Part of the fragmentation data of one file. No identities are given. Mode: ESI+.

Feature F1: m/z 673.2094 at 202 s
main peaks, 20-100%: 96.8614, 673.2116 | other peaks, 0-20%: 88.0400, 181.1860, 197.7772, 281.0640, 595.1556

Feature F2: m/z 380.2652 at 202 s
main peaks, 20-100%: 51.5494, 52.2072, 58.7323, 74.2173, 96.8616, 111.3384, 280.0692, 300.7132

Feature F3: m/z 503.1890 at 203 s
main peaks, 20-100%: 146.0813, 163.0389, 251.1854, 354.1760, 482.2600, 483.2633, 487.2153, 488.0828, 488.2186, 490.0981, 492.1138 | other peaks, 0-20%: 295.0450, 479.0826, 493.1172

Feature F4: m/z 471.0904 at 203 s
main peaks, 20-100%: 471.0911 | other peaks, 0-20%: 96.8597, 133.0284, 185.0425, 212.8584, 308.0305, 309.0365, 325.0324, 398.8046, 420.4846

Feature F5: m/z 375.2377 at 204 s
main peaks, 20-100%: 213.1849, 375.2377

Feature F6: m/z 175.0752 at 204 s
main peaks, 20-100%: 175.0752

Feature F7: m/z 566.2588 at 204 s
main peaks, 20-100%: 96.8620, 175.0763 | other peaks, 0-20%: 74.0382, 109.0842

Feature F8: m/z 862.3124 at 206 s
main peaks, 20-100%: 197.1173, 242.1750 | other peaks, 0-20%: 146.0812, 163.0389, 198.1206, 243.1786, 371.2065, 414.2329, 479.0822, 487.2150, 538.2285, 539.2317, 543.1838, 862.3121

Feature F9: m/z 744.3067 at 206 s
main peaks, 20-100%: 197.1172, 242.1749, 522.2910, 527.2462, 538.2281, 540.2436 | other peaks, 0-20%: 198.1205, 523.2942, 528.2497, 539.2314, 541.2469, 543.1837, 545.1988, 744.3069

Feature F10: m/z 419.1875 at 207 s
main peaks, 20-100%: 419.1888 | other peaks, 0-20%: 96.8577, 96.8645

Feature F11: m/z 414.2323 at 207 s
main peaks, 20-100%: 414.2323

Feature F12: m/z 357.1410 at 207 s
main peaks, 20-100%: 197.1166, 242.1741, 335.1588 | other peaks, 0-20%: 140.0677, 164.0699, 182.0805, 182.9846, 198.1199, 243.1777, 259.0801, 295.1013, 299.0727, 336.1623, 357.1407

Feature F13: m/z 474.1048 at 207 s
main peaks, 20-100%: 177.0547, 197.1174, 242.1751, 295.0450, 451.1238 | other peaks, 0-20%: 163.0388, 178.0581, 195.0654, 198.1207, 243.1787, 309.0605, 449.1081, 452.1273, 474.1050

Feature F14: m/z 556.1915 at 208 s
main peaks, 20-100%: 399.1192 | other peaks, 0-20%: 96.8628, 267.1131, 279.0763, 293.0920, 295.1085, 321.0886, 339.0981, 353.1144, 367.0931, 368.1016, 400.1257, 556.1954

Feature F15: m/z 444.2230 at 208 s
main peaks, 20-100%: 74.0976, 87.0319, 96.8592, 444.2289

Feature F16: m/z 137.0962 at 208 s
main peaks, 20-100%: 133.1014, 137.0962 | other peaks, 0-20%: 134.1047

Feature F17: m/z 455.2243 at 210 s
main peaks, 20-100%: 282.2058, 444.2586, 445.2620, 455.2245 | other peaks, 0-20%: 137.0595, 141.9584, 163.0386, 182.9849, 197.1169, 280.1903, 296.2216, 366.1755, 384.1283, 452.2847

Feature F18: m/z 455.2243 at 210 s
main peaks, 20-100%: 96.8608, 455.2266 | other peaks, 0-20%: 163.0391, 293.1730, 311.0645

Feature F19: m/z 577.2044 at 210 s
main peaks, 20-100%: 137.0600, 191.1434, 209.1540, 411.1997, 416.2649, 452.2862, 457.2416, 458.2451, 540.2450, 545.2004 | other peaks, 0-20%: 371.2070, 393.1889, 480.3176, 541.2485

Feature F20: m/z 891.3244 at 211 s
main peaks, 20-100%: 96.8620, 329.0887, 644.2205, 703.2347, 720.2388, 735.2628, 891.3291 | other peaks, 0-20%: 179.0549, 317.0885, 688.2117, 702.2272, 734.2672, 747.5811, 859.3046

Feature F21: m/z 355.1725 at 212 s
main peaks, 20-100%: 355.1725

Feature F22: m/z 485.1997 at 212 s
main peaks, 20-100%: 485.2001 | other peaks, 0-20%: 53.9089, 53.9114, 96.8615, 263.0927, 302.2167

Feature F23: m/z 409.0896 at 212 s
main peaks, 20-100%: 409.0927 | other peaks, 0-20%: 52.9171, 96.8583, 96.8651, 98.9762, 143.0015, 203.0704, 212.1733, 247.0930, 282.9280, 323.0824, 365.0945

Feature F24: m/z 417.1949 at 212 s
main peaks, 20-100%: 388.1603, 393.1154 | other peaks, 0-20%: 146.0812, 191.1431, 209.1536, 371.2065, 389.1635, 390.1655, 393.1877, 394.1190, 409.0894, 413.2146

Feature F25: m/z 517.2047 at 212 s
main peaks, 20-100%: 517.2059 | other peaks, 0-20%: 96.8586, 96.8654, 163.0394, 230.9704

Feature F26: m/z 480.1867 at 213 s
main peaks, 20-100%: 219.1023, 304.0542 | other peaks, 0-20%: 159.0807, 174.0682, 189.0915, 201.0920, 303.0513

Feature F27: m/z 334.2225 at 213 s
main peaks, 20-100%: 96.8625 | other peaks, 0-20%: 79.9095, 89.1051, 216.2455

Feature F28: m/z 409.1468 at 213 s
main peaks, 20-100%: 247.0948, 409.1458 | other peaks, 0-20%: 96.8622, 185.0423

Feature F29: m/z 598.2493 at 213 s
main peaks, 20-100%: 598.2493

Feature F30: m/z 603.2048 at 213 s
main peaks, 20-100%: 598.2493, 603.2048

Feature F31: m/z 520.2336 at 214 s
main peaks, 20-100%: 58.0663, 520.2350 | other peaks, 0-20%: 96.8603, 125.0602, 137.0602, 153.0552, 265.0870, 277.0866, 278.0952, 279.1021, 291.1027, 293.1175, 295.0974, 297.1129

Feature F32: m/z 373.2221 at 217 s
main peaks, 20-100%: 373.2221

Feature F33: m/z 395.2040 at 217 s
main peaks, 20-100%: 395.2050 | other peaks, 0-20%: 395.0977, 395.3126

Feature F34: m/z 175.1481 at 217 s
main peaks, 20-100%: 175.1481

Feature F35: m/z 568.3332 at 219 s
main peaks, 20-100%: 568.3332

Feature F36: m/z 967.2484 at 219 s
main peaks, 20-100%: 287.0551, 433.1133, 434.1164 | other peaks, 0-20%: 288.0583, 373.2222, 395.2041, 435.1186, 455.0948, 945.2657, 946.2690

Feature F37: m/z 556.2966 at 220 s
main peaks, 20-100%: 556.2966

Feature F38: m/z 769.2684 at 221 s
main peaks, 20-100%: 96.8595, 769.2674 | other peaks, 0-20%: 167.0714, 337.0882, 470.2998, 510.5110, 571.1884, 577.5582

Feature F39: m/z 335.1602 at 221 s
main peaks, 20-100%: 335.1602

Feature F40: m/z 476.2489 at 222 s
main peaks, 20-100%: 163.0386, 428.2485, 433.2037, 434.1074, 456.2795 | other peaks, 0-20%: 181.0492, 197.1169, 366.2116, 371.1673, 429.2518, 439.0628, 457.2829, 474.1024, 476.2482

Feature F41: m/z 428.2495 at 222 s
main peaks, 20-100%: 428.2495

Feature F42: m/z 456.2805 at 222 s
main peaks, 20-100%: 428.2495, 429.2527, 456.2805 | other peaks, 0-20%: 430.2548

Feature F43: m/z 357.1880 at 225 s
main peaks, 20-100%: 357.1884 | other peaks, 0-20%: 96.8618, 163.0567

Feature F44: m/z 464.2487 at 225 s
main peaks, 20-100%: 84.9135, 96.8593, 96.8646, 131.9619, 163.0386, 200.1121

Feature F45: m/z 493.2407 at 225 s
main peaks, 20-100%: 140.0681, 146.0811, 158.9613, 182.9851, 184.9855, 211.1692, 373.2220, 395.2038, 418.2798, 436.2177, 449.1077, 463.1233, 464.1269, 493.2406

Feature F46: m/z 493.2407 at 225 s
main peaks, 20-100%: 493.2420 | other peaks, 0-20%: 96.8616, 264.9283, 273.0947, 393.6886, 487.7847

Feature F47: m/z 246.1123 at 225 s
main peaks, 20-100%: 140.0681, 141.9586, 158.9612, 182.9851, 184.9854, 227.1275, 246.1123 | other peaks, 0-20%: 125.9863, 139.9877, 169.0858, 171.1490, 194.1174, 209.1171, 219.1742

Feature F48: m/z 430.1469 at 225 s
main peaks, 20-100%: 430.1508 | other peaks, 0-20%: 73.0639, 96.8629, 185.0424, 239.7924, 268.0957, 301.2985

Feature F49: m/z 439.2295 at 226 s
main peaks, 20-100%: 219.1740, 439.2295

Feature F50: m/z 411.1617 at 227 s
main peaks, 20-100%: 249.1099, 411.1615

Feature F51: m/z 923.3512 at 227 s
main peaks, 20-100%: 183.0778, 282.2058, 291.1432, 296.2214, 308.1697, 406.2065, 411.1617, 479.0812, 901.3691, 923.3512 | other peaks, 0-20%: 182.9849, 404.1907, 412.1651, 434.2376

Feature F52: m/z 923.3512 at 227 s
main peaks, 20-100%: 72.9055, 96.8634, 139.8867, 354.8162, 374.1558, 540.2551, 734.2560, 766.2802, 923.3577

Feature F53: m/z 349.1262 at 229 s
main peaks, 20-100%: 349.1266 | other peaks, 0-20%: 96.8580, 96.8646, 185.0421, 308.0898, 346.2480

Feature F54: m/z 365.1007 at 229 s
main peaks, 20-100%: 96.8631 | other peaks, 0-20%: 59.0726, 97.0056, 345.3452, 354.9575

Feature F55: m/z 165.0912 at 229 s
main peaks, 20-100%: 165.0912

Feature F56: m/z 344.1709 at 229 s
main peaks, 20-100%: 165.0912, 344.1709 | other peaks, 0-20%: 166.0945

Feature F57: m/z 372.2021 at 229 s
main peaks, 20-100%: 344.1709, 372.2021 | other peaks, 0-20%: 345.1743

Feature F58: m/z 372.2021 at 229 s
main peaks, 20-100%: 64.0063, 96.8588, 96.8656

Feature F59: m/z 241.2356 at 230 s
main peaks, 20-100%: 125.9864, 127.0391, 140.0681, 141.9586, 144.1019, 158.9613, 163.0388, 171.1491, 182.9852, 183.0781, 184.9854, 213.1484, 227.1277, 241.2355

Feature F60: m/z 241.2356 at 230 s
main peaks, 20-100%: 241.2363 | other peaks, 0-20%: 55.0553, 69.0707, 81.0707, 86.0971, 87.1004, 95.0866, 96.8588, 96.8639

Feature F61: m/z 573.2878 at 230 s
main peaks, 20-100%: 568.3313, 573.2878

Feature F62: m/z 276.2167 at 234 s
main peaks, 20-100%: 253.1408, 276.2167 | other peaks, 0-20%: 254.1443

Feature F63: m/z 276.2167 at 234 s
main peaks, 20-100%: 72.1434, 72.1473, 96.8604 | other peaks, 0-20%: 53.7948, 65.6237, 69.8148, 72.3021, 73.3465, 116.9236, 139.2918, 142.7648, 153.3645, 166.7261, 211.6950

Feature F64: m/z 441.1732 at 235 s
main peaks, 20-100%: 441.1739 | other peaks, 0-20%: 71.9975, 73.0821, 96.8581, 96.8645, 143.1641, 235.0562, 397.1867

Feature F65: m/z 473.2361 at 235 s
main peaks, 20-100%: 473.2356 | other peaks, 0-20%: 50.8999, 96.8605, 278.1906, 462.7736

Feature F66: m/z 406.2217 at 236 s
main peaks, 20-100%: 96.8597, 111.0034, 147.0393, 181.8420, 280.8949, 329.9699, 331.1552

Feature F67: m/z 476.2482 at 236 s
main peaks, 20-100%: 140.0677, 149.0593, 195.1009, 227.1269, 233.0776, 290.1951, 331.1527, 340.2106, 383.1451, 406.2210, 439.2288, 476.2474 | other peaks, 0-20%: 182.9845, 309.2259

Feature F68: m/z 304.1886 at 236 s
main peaks, 20-100%: 282.2068 | other peaks, 0-20%: 146.0814, 283.2100

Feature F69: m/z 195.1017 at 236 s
main peaks, 20-100%: 195.1017

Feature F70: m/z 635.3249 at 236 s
main peaks, 20-100%: 96.8599, 473.2730, 635.3264 | other peaks, 0-20%: 83.8759, 99.9028, 277.7908, 336.6901, 346.0463, 549.8084

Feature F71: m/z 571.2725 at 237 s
main peaks, 20-100%: 571.2759 | other peaks, 0-20%: 71.9992, 90.1175, 96.8627, 164.8025, 188.9216

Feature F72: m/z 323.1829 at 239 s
main peaks, 20-100%: 96.8620, 323.1835 | other peaks, 0-20%: 77.9471, 320.0606

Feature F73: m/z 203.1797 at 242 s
main peaks, 20-100%: 203.1797

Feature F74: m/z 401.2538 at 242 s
main peaks, 20-100%: 401.2538

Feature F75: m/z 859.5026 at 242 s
main peaks, 20-100%: 203.1798, 221.1903, 441.2465, 442.2498, 464.3224 | other peaks, 0-20%: 135.1171, 143.1069, 222.1936, 239.2008, 368.1920, 383.2433, 401.2538, 419.2644, 465.3257

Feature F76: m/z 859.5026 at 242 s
main peaks, 20-100%: 96.8620, 441.2478 | other peaks, 0-20%: 469.0722, 662.1495

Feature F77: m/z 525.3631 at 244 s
main peaks, 20-100%: 221.1898, 441.2456, 442.2489 | other peaks, 0-20%: 143.1066, 203.1793, 222.1931, 239.2003, 368.1911, 401.2530, 419.2635, 455.3514, 457.2189, 464.3213, 525.3628

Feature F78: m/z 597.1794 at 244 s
main peaks, 20-100%: 433.1131, 439.2305, 441.2457, 476.2491, 481.2048, 561.2879, 592.2236, 593.2269, 597.1793 | other peaks, 0-20%: 182.9852, 287.0549, 463.0871, 477.2524, 547.3455

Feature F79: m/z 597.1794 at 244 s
main peaks, 20-100%: 96.8627, 553.1921, 597.1792 | other peaks, 0-20%: 53.9386, 74.0626, 203.0528, 389.1058, 405.3199, 425.9674, 498.5634

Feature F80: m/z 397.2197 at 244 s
main peaks, 20-100%: 397.2208 | other peaks, 0-20%: 51.0435, 96.8607, 242.8107, 250.8472, 263.0488, 332.8865, 379.2103, 384.8940

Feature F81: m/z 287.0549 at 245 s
main peaks, 20-100%: 140.0682, 141.9586, 146.0812, 150.0550, 158.9613, 171.1492, 182.9852, 184.9855, 287.0549 | other peaks, 0-20%: 125.9864, 138.0551, 139.9878, 156.0421, 194.1176

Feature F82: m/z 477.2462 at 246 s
main peaks, 20-100%: 477.2477 | other peaks, 0-20%: 53.0277, 96.8603, 118.1096, 168.9278

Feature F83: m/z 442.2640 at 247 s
main peaks, 20-100%: 436.2908, 439.2305, 440.2337, 442.2642 | other peaks, 0-20%: 140.0682, 141.9587, 182.9853, 184.9856, 219.1744, 221.1901, 237.1850, 247.1329, 310.2012, 434.2753

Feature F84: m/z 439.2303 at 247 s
main peaks, 20-100%: 439.2303 | other peaks, 0-20%: 399.2370

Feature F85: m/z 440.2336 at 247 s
main peaks, 20-100%: 440.2353 | other peaks, 0-20%: 96.8611

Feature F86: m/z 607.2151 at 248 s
main peaks, 20-100%: 607.2164 | other peaks, 0-20%: 66.8940, 96.8632, 116.8397, 205.1112, 392.1270, 410.1336, 536.2126, 545.2498

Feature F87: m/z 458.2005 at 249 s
main peaks, 20-100%: 96.8595, 175.8576, 332.1187, 333.3859, 458.2053

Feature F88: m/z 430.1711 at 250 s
main peaks, 20-100%: 430.1711

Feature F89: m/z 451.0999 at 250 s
main peaks, 20-100%: 96.8618, 451.0989 | other peaks, 0-20%: 98.9759, 116.9862, 158.9960, 201.0071, 203.1350, 219.0170, 237.0282, 241.0684, 261.0275, 365.0922, 383.1005, 407.1020

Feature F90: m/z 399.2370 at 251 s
main peaks, 20-100%: 399.2370

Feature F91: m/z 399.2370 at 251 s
main peaks, 20-100%: 237.1466 | other peaks, 0-20%: 107.0861, 125.0964, 143.1070, 145.1016, 161.1327, 185.0425, 219.1748
